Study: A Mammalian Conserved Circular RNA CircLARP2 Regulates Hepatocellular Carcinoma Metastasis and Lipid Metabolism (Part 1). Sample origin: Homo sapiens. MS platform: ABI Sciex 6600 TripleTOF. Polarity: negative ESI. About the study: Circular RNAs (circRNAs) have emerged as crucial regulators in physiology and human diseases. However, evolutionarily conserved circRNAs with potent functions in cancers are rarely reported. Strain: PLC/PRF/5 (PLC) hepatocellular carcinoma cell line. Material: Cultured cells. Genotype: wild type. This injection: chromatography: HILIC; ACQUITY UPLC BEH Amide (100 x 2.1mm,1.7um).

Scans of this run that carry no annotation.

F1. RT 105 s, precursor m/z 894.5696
61.9875 250
92.9274 65
108.9050 125
111.0179 65
121.0260 65
135.0457 125
146.9648 65
281.2388 65
281.2624 65
303.2183 65
662.4388 65
721.4838 125
742.5255 65
744.5447 190
744.5945 65
747.5153 65
750.5687 125
758.5740 125
769.5385 404
769.5930 190
770.5406 250
770.5679 999
820.5666 660
821.5853 125
843.5394 190
843.5924 125
844.5885 315
844.6293 125

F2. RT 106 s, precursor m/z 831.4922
61.9853 82
129.0574 102
267.2391 61
268.2415 61
269.2528 41
281.2438 41
282.2485 61
304.2349 41
327.2237 61
667.4362 41
687.4996 41
687.5291 149
745.5465 61
745.5772 41
746.4984 137
747.5007 41
747.5353 41
749.4920 82
749.5381 288
756.5637 183
756.6178 41
757.5573 999
758.5670 137
758.6019 61
770.5569 82
771.5519 82
771.5831 102
781.5917 82

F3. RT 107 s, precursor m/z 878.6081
61.9886 60
92.9289 92
116.9249 92
116.9340 60
116.9720 31
117.9268 31
118.9299 92
118.9682 92
118.9743 60
119.9465 60
121.0292 60
146.9666 60
147.0194 31
281.2438 60
327.2313 60
329.2501 60
407.2618 31
700.4960 31
714.4890 31
742.5454 152
790.5226 432
791.5699 60
804.5859 999
805.5707 60
864.5067 60
864.5645 60
864.6017 60
865.5233 60

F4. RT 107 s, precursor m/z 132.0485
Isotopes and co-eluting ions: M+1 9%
131.0378 999

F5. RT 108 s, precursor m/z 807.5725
61.9886 999
63.9881 125
283.2407 250
283.2549 125
303.2380 125
314.2019 125
327.2260 125
634.4032 125
635.3945 250
635.4300 125
659.4301 125
687.5287 125
722.4922 250
724.5369 125
725.4866 250
725.5207 250
730.5404 125
731.5320 250
733.5438 624
734.5793 250
746.5709 250
747.5272 250
755.5742 250
757.5336 250
757.5994 250
757.6071 375
789.4637 250
789.5151 375

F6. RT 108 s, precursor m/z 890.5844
96.9594 38
119.9418 38
129.0509 113
130.0553 38
159.0262 38
281.2531 76
327.2311 151
718.5281 38
732.5166 38
733.5400 38
733.5590 38
733.5856 38
746.4979 76
746.5286 76
746.5709 38
747.5118 38
754.5510 38
789.5032 113
807.4777 151
807.5057 408
807.5376 313
807.5935 189
807.6254 76
808.5162 113
816.5750 999
817.5349 113
817.5590 76
831.5315 76

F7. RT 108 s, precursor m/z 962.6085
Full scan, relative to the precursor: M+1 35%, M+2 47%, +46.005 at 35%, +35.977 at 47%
203.0344 749
759.5848 250
805.5623 250
816.5428 999
816.5950 500
817.5510 250
817.5791 250
818.5677 250
890.5164 250
890.5877 999
890.6338 500
890.6631 500
962.6115 749

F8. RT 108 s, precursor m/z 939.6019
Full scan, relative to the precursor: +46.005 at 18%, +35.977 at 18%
63.9588 55
121.0276 55
129.0589 83
132.0467 110
168.0676 55
179.0322 138
180.0130 999
699.4956 83
744.5604 110
745.5806 55
823.5361 393
824.5244 83
857.5546 55
939.6013 602

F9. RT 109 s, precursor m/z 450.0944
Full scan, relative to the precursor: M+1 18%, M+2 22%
45.9944 48
59.0138 75
61.9908 595
114.0393 335
115.0394 48
117.9603 349
121.0261 48
121.0354 75
146.9700 48
149.0624 287
158.0266 75
167.0091 75
169.1003 349
174.0605 96
199.0142 240
206.0771 75
243.0045 376
250.0577 96
255.1136 226
259.0291 96
281.2437 171
282.2556 554
283.2668 205
287.1371 999
362.1111 96
376.0315 75
391.0059 123
450.0991 96

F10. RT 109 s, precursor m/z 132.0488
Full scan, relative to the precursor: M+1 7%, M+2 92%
79.9587 999

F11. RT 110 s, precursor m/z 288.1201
41.9952 200
59.0149 999
61.9886 200
71.0104 200
109.0738 200
110.0754 200
111.0225 400
113.0287 200
117.0343 599
122.0345 200
122.0454 200
137.0716 599
138.0704 200
143.9534 200
149.0332 200
154.0703 200
155.0800 400
170.0884 200
185.9604 400
256.1133 200

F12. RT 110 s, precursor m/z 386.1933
59.0138 666
77.0369 333
89.0250 333
90.9363 333
111.0536 333
112.0627 333
117.0343 333
121.0308 666
141.0149 666
157.0795 666
181.1574 333
223.1761 333
242.1817 999
264.1630 666
307.2692 333
308.2700 999
340.2529 333

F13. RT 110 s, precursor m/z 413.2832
41.9971 250
59.0117 500
61.9897 500
74.0220 250
98.0208 250
98.0305 250
113.0332 500
115.0394 500
212.0604 500
212.0706 250
213.0560 250
213.0703 250
257.0879 250
308.2749 250
335.3050 500
353.0401 749
353.0533 250
355.0495 500
367.2928 250
367.3062 250
375.0349 999
376.0370 250
378.0342 250
379.2646 250
379.3029 500

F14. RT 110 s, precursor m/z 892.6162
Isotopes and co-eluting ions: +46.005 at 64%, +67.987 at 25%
61.9864 34
135.0457 34
146.9631 44
327.2361 34
329.2473 56
742.5256 34
742.5486 44
744.5486 34
748.5145 34
756.5436 44
756.5745 68
794.5330 34
816.5385 34
817.5627 56
818.5674 999
819.5768 137

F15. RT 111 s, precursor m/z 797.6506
61.9886 80
175.0592 40
255.2256 40
256.2346 80
281.2530 201
282.2483 80
305.2354 40
306.2550 80
307.2591 80
308.2673 40
415.9705 40
481.3090 40
687.5505 40
715.4689 40
715.5028 80
716.5255 121
723.5045 40
739.4885 40
744.5410 80
745.5535 999
746.5475 80
746.5898 40
747.5422 80
747.5691 80
747.5883 40
779.4829 40
779.5143 40

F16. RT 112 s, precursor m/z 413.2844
59.0171 330
61.9831 165
98.0249 330
111.0550 165
113.0332 165
115.0378 165
115.0469 165
121.0292 165
169.0491 165
212.0521 165
212.0665 330
213.0641 165
244.0944 165
266.2797 165
278.2800 165
307.3061 165
323.3108 330
333.2958 165
335.2972 999
353.0374 165
353.0559 496
354.0599 165
367.2981 496
375.0267 330
375.0457 165
379.3001 330
413.2840 330

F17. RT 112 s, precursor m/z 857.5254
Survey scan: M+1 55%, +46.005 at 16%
61.9886 24
141.0182 48
168.0676 24
335.3049 24
379.2782 24
391.2198 24
697.4495 24
772.5081 24
772.5354 48
775.5378 48
775.5690 24
783.5449 24
783.6039 95
784.5757 48
784.5994 24
797.5939 24
807.6055 24
839.5533 24
857.5177 999

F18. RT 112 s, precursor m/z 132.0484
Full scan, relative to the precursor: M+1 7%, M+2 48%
59.0149 999

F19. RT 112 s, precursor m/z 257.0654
41.9989 666
59.0127 333
61.9908 999
66.0022 333
71.0128 333
83.0525 666
85.0220 333
96.9580 333
112.0151 333
203.8261 333
214.0580 999

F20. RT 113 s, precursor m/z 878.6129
61.9864 39
92.9275 155
94.9293 39
116.9264 77
116.9719 39
117.9298 39
118.9268 39
118.9666 77
118.9758 39
119.9449 116
121.0276 155
121.9941 39
146.9631 116
146.9734 77
146.9802 39
168.0694 39
227.0276 39
255.2303 39
281.2437 116
327.1981 39
329.2550 77
355.2639 39
742.5489 342
796.5823 77
803.5815 77
804.5935 999
805.5903 116
826.5431 77

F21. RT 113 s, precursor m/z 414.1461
59.0116 400
61.9875 200
74.0026 200
74.0111 200
74.0207 200
96.9580 400
98.0207 400
113.0346 400
115.0543 599
129.0492 200
169.0673 200
170.0443 200
192.0470 799
212.0643 999
213.0722 200
244.0898 400
245.0897 200
256.0929 200
265.1412 200
288.1116 200
336.3038 400
354.0412 799
355.0598 200
380.2857 200
380.3076 200

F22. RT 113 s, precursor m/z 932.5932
115.0363 84
119.9525 84
121.0276 168
141.0165 84
146.9682 168
147.0244 84
148.0382 84
165.0663 84
172.9886 168
174.8770 84
201.0251 84
303.2306 84
329.2549 84
722.5107 84
730.5552 84
744.5370 84
768.5331 168
792.5380 999
792.5735 455
796.5859 168
866.4818 168
866.4984 168
866.5356 251
866.5604 168
866.6142 251
866.6431 168
867.5699 168
932.5934 335

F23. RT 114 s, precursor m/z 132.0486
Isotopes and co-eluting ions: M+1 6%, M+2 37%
60.9760 999
75.0166 999

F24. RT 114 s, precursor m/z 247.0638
41.9989 252
59.0105 126
61.9886 252
72.9967 126
79.9486 126
79.9599 252
80.9594 126
80.9682 252
103.0529 252
118.9252 126
119.0463 126
121.0276 126
122.0732 252
125.0235 126
147.0465 999
160.0395 126
165.0608 252
175.0722 126
200.9893 126

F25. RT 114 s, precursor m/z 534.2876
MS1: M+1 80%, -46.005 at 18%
44.9983 37
61.9875 74
78.9591 74
119.9448 37
152.9942 37
153.0063 37
167.0126 74
168.0056 74
169.1002 37
180.9890 37
224.0332 74
224.0605 37
241.0610 37
255.2346 37
270.0347 37
281.2482 999
282.2483 74
282.2577 37
283.2666 37
287.1298 74
287.1465 74
309.2648 74
309.2945 74
330.1376 37
337.3147 37
534.2866 112

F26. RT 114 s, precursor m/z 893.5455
61.9897 325
135.9175 108
146.9631 108
148.0330 108
148.0433 108
253.2138 108
281.2364 217
281.2482 217
282.2506 108
309.2747 108
534.2737 108
534.3029 108
721.4649 108
743.5520 108
744.5601 217
749.5336 108
756.5745 108
757.5449 217
792.5024 108
816.5385 108
817.5787 108
818.5231 108
818.5714 325
819.5647 999
820.5586 217
820.5948 325
834.5728 108
844.5845 108

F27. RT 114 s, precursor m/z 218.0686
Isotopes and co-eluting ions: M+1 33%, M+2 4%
66.0090 250
92.0289 250
93.0223 250
116.9324 250
118.0335 749
119.0356 250
134.0417 250
146.0243 250
158.0565 250
175.0647 999
176.0291 250
176.0459 250
200.9734 250

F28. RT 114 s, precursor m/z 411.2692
61.9886 123
98.0277 246
99.0081 123
113.0361 123
181.1554 999
206.1557 246
212.0643 246
224.1637 369
224.1721 123
225.1514 615
239.0646 123
242.1728 369
244.0833 123
256.0884 123
288.1140 123
333.2777 123
333.2957 615
353.0399 246
354.0412 123
365.2891 246
375.0184 246
377.2748 246
377.2857 123

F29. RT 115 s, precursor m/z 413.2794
59.0106 333
61.9897 333
98.0221 333
113.0361 333
225.1387 333
333.2752 333
335.2945 999
353.0320 333
365.2783 333
375.0320 333
377.2530 333
379.2808 333

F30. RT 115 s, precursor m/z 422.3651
41.9980 333
59.0116 333
61.9853 666
74.0232 999
114.0377 333
134.0466 333
169.0837 333
255.2324 999
264.1560 333
287.1322 333
308.2698 333
335.2893 333
341.2773 333
367.2872 333
375.0102 333
379.2808 333
422.3685 666
